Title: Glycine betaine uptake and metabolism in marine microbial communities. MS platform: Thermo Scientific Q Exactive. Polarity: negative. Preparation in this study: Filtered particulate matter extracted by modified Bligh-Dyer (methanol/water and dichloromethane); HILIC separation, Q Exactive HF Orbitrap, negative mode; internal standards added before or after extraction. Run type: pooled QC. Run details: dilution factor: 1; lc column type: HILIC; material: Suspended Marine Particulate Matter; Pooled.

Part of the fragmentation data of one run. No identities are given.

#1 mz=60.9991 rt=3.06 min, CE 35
• [60.992, 1000]

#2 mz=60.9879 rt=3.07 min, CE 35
• [60.992, 1000]

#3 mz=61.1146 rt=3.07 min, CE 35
• [60.992, 1000]

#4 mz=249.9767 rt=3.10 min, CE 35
• [58.003, 22]
• [69.996, 28]
• [79.051, 23]
• [126.064, 21]
• [130.995, 24]
• [249.978, 1000]

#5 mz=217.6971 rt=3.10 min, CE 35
• [70.039, 957]
• [95.922, 1000]
• [125.017, 885]
• [125.144, 745]
• [165.886, 963]

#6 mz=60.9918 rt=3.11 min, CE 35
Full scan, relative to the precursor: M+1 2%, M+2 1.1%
• [60.992, 1000]

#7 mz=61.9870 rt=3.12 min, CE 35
• [60.992, 7]
• [61.987, 1000]
• [61.995, 558]

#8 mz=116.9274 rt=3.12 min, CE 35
• [73.028, 11]
• [99.925, 246]
• [116.927, 1000]

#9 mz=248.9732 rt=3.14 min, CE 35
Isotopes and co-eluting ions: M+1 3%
• [217.715, 11]
• [248.973, 1000]

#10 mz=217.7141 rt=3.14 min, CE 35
• [68.803, 771]
• [70.288, 1000]
• [86.817, 879]
• [111.459, 807]
• [114.562, 878]
• [166.687, 831]
• [195.411, 831]

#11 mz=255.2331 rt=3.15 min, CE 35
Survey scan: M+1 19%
• [86.007, 9]
• [213.068, 11]
• [221.178, 15]
• [255.233, 1000]

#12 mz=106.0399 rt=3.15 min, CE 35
• [58.887, 17]
• [64.018, 143]
• [65.013, 177]
• [106.040, 1000]

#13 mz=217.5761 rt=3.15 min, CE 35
• [56.041, 835]
• [183.058, 891]
• [188.936, 1000]
• [215.198, 893]

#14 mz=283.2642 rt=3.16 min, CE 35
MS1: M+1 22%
• [90.944, 11]
• [131.907, 13]
• [138.050, 11]
• [153.806, 15]
• [153.813, 16]
• [219.227, 12]
• [222.114, 24]
• [222.128, 46]
• [229.242, 13]
• [283.264, 1000]

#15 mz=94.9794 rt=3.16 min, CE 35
• [76.969, 1000]
• [94.979, 469]

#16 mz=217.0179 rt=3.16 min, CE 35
• [63.897, 879]
• [80.059, 802]
• [98.020, 1000]
• [112.886, 869]
• [162.198, 811]

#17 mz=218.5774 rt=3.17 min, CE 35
• [55.322, 890]
• [64.266, 877]
• [98.290, 937]
• [101.697, 970]
• [123.583, 958]
• [181.832, 950]
• [208.500, 1000]

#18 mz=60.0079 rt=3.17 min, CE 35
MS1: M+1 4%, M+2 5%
• [59.984, 210]
• [60.008, 1000]

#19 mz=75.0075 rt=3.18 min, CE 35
• [52.368, 66]
• [53.523, 60]
• [59.966, 1000]
• [75.007, 353]

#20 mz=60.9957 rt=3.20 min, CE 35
• [60.992, 1000]

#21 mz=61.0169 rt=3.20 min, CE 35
• [60.992, 1000]

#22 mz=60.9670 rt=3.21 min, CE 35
• [60.992, 1000]

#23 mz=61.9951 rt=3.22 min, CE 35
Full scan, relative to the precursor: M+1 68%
• [60.992, 9]
• [61.987, 1000]
• [61.995, 544]

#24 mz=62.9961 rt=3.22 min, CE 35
• [62.996, 1000]

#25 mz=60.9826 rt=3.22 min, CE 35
• [60.992, 1000]

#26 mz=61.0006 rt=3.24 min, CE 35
• [60.992, 1000]

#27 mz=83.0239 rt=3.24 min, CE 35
• [66.031, 36]
• [66.958, 371]
• [83.024, 1000]

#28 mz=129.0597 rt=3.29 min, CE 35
• [57.033, 66]
• [59.013, 76]
• [82.879, 48]
• [84.906, 50]
• [129.060, 1000]

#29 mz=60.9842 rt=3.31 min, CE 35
• [60.992, 1000]

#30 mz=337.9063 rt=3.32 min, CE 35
• [216.155, 25]
• [216.175, 302]
• [248.973, 1000]
